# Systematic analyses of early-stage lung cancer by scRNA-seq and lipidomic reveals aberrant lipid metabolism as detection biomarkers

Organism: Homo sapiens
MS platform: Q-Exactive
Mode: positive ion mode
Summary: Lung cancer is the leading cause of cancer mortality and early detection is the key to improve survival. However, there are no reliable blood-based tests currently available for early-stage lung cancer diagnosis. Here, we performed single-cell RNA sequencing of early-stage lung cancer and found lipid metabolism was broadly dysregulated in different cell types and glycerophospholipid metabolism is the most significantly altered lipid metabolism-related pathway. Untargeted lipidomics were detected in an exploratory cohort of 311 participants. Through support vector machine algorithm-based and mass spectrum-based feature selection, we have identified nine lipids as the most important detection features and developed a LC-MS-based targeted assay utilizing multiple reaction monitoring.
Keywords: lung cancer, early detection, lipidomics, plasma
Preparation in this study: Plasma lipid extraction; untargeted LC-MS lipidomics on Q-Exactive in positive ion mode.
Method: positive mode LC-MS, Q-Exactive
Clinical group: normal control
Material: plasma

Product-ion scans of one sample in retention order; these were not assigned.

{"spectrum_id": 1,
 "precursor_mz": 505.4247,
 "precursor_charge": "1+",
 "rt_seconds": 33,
 "ions": [[59.061, 100], [91.929, 5], [505.424, 38]]}

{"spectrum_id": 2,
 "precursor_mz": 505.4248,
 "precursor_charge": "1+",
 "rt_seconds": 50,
 "ions": [[59.061, 100], [91.933, 8], [505.423, 30]]}

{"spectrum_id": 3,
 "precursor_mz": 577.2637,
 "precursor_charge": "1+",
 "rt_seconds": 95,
 "ions": [[89.060, 5], [91.928, 17], [91.934, 14], [344.913, 5], [445.220, 59], [577.265, 100]]}

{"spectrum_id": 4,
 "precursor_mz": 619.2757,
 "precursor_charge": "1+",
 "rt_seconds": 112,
 "ions": [[59.061, 22], [321.132, 100], [322.134, 12]]}

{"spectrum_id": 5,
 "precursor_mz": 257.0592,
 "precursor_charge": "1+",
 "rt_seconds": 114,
 "ions": [[74.061, 8], [91.055, 4], [111.045, 11], [111.081, 12], [113.060, 21], [121.102, 4], [130.066, 9], [131.086, 10], [158.060, 100], [159.064, 25], [159.081, 16], [186.056, 36], [187.059, 12], [198.186, 8], [223.133, 5], [224.029, 7], [241.144, 5]]}

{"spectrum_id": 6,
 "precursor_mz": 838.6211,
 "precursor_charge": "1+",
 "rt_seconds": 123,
 "ions": [[88.113, 100], [91.931, 9], [437.194, 34], [438.196, 11], [463.367, 27]]}

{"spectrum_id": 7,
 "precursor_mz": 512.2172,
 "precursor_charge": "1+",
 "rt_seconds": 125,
 "ions": [[83.050, 37], [113.000, 11], [127.016, 4], [165.031, 15], [181.026, 11], [189.032, 14], [195.042, 100], [196.046, 5], [245.094, 5], [313.120, 7], [369.183, 5], [439.129, 27], [495.192, 85], [496.195, 16]]}

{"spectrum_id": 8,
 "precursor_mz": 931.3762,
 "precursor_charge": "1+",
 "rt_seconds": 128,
 "ions": [[437.195, 11], [517.174, 100], [518.178, 16]]}

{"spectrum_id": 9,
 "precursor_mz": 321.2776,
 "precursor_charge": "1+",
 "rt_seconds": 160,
 "ions": [[88.113, 5], [91.933, 17], [209.152, 100], [210.154, 5], [321.276, 71]]}

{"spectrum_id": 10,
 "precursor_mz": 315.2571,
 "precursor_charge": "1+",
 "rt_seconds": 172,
 "ions": [[279.280, 100], [280.283, 15], [315.257, 35]]}

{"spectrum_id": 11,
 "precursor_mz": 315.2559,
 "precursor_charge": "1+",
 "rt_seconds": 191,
 "ions": [[88.076, 4], [91.930, 8], [277.264, 13], [279.280, 100], [280.284, 15], [315.257, 24]]}

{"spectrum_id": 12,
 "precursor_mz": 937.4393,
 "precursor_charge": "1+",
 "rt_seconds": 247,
 "ions": [[301.142, 100], [302.145, 10], [659.288, 99], [660.293, 24]]}

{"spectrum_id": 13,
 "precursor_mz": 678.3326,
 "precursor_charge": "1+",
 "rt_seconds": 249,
 "ions": [[57.071, 18], [83.050, 29], [91.055, 4], [141.070, 5], [147.117, 26], [175.016, 5], [227.047, 5], [239.047, 10], [337.024, 64], [338.028, 5], [393.087, 28], [469.119, 13], [525.182, 46], [526.185, 9], [581.244, 77], [582.248, 18], [637.307, 100], [638.310, 28]]}

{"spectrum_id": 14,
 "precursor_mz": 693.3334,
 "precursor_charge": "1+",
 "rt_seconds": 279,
 "ions": [[59.061, 100], [73.029, 4], [91.928, 5], [91.934, 10], [487.166, 5], [693.331, 43]]}

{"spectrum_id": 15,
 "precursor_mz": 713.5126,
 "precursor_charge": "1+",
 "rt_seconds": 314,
 "ions": [[59.061, 7], [88.113, 1], [91.929, 1], [99.027, 1], [163.016, 2], [301.212, 17], [302.217, 2], [315.227, 2], [400.248, 2], [401.245, 12], [402.251, 1], [434.294, 1], [435.290, 8], [436.295, 2], [457.272, 1], [475.284, 2], [653.285, 2], [713.513, 100]]}

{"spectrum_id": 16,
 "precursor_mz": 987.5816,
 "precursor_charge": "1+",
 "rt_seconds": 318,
 "ions": [[91.928, 5], [91.934, 6], [184.074, 13], [874.441, 11], [885.520, 13], [912.491, 7], [913.508, 100], [914.512, 45], [931.517, 9], [970.571, 4], [987.582, 27]]}

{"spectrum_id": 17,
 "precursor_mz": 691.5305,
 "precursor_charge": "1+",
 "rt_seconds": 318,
 "ions": [[59.061, 11], [88.113, 3], [91.930, 11], [573.866, 3], [691.529, 100]]}

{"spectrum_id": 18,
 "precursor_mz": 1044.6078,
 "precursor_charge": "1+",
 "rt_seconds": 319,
 "ions": [[81.019, 50], [86.097, 15], [91.933, 17], [94.027, 19], [136.073, 6], [178.121, 7], [184.074, 57], [221.175, 41], [236.163, 17], [250.178, 100], [266.174, 36], [362.303, 15], [406.292, 12], [408.308, 30], [659.292, 35], [660.283, 11], [713.510, 75], [714.516, 47]]}

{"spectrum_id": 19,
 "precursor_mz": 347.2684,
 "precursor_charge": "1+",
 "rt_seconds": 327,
 "ions": [[80.949, 11], [90.977, 6], [91.929, 45], [91.935, 12], [113.060, 38], [160.806, 6], [168.160, 7], [198.239, 6], [347.267, 100]]}

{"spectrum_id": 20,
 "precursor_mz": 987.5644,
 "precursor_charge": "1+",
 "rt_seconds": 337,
 "ions": [[86.097, 3], [91.930, 3], [168.933, 2], [184.074, 12], [307.749, 2], [356.669, 2], [446.424, 2], [589.886, 2], [612.604, 2], [728.492, 2], [913.508, 3], [987.564, 100]]}

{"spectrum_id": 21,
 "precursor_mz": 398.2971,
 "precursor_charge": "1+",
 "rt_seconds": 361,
 "ions": [[59.061, 71], [88.113, 12], [91.931, 26], [320.394, 8], [398.296, 100]]}

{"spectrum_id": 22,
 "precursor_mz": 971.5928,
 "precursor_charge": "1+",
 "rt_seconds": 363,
 "ions": [[86.097, 19], [91.929, 41], [117.919, 5], [184.074, 80], [219.175, 6], [287.983, 6], [307.833, 5], [858.447, 20], [897.359, 6], [897.516, 100], [898.508, 44], [915.520, 8]]}

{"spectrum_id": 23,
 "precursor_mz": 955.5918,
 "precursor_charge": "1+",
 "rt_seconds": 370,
 "ions": [[86.097, 16], [91.932, 17], [125.000, 5], [184.074, 100], [185.076, 6], [219.175, 19], [602.351, 4], [955.596, 63]]}

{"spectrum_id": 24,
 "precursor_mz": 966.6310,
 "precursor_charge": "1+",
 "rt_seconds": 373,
 "ions": [[91.932, 4], [203.107, 17], [219.175, 6], [259.170, 100], [260.173, 11]]}

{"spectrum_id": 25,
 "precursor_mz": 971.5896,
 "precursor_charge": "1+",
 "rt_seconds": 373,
 "ions": [[86.097, 23], [91.928, 17], [91.934, 13], [184.074, 100], [219.176, 5], [301.179, 6], [369.205, 16], [677.396, 5], [871.167, 6], [938.591, 34], [939.594, 6], [971.586, 92]]}

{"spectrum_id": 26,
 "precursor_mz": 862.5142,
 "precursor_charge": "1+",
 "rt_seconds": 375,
 "ions": [[86.097, 17], [125.000, 13], [184.074, 100], [862.514, 13]]}

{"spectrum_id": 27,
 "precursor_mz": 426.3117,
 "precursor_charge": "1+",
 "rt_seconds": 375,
 "ions": [[88.113, 4], [376.319, 6], [390.335, 100], [391.339, 21], [426.312, 36]]}

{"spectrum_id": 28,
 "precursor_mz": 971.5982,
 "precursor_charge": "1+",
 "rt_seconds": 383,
 "ions": [[86.097, 23], [91.928, 4], [91.933, 7], [125.000, 8], [184.074, 100], [185.077, 4], [469.709, 4], [573.238, 4], [839.134, 5], [897.512, 6]]}

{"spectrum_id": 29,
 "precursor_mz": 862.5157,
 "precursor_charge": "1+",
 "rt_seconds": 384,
 "ions": [[86.097, 18], [125.000, 9], [184.074, 100], [862.511, 15]]}

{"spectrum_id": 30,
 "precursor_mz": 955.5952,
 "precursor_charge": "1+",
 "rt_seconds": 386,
 "ions": [[86.097, 6], [90.033, 1], [91.930, 5], [125.000, 2], [184.074, 21], [192.839, 1], [219.174, 11], [220.176, 1], [259.171, 1], [301.180, 6], [310.901, 1], [369.207, 6], [421.277, 1], [473.254, 2], [630.385, 1], [677.406, 6], [703.420, 2], [955.592, 100]]}
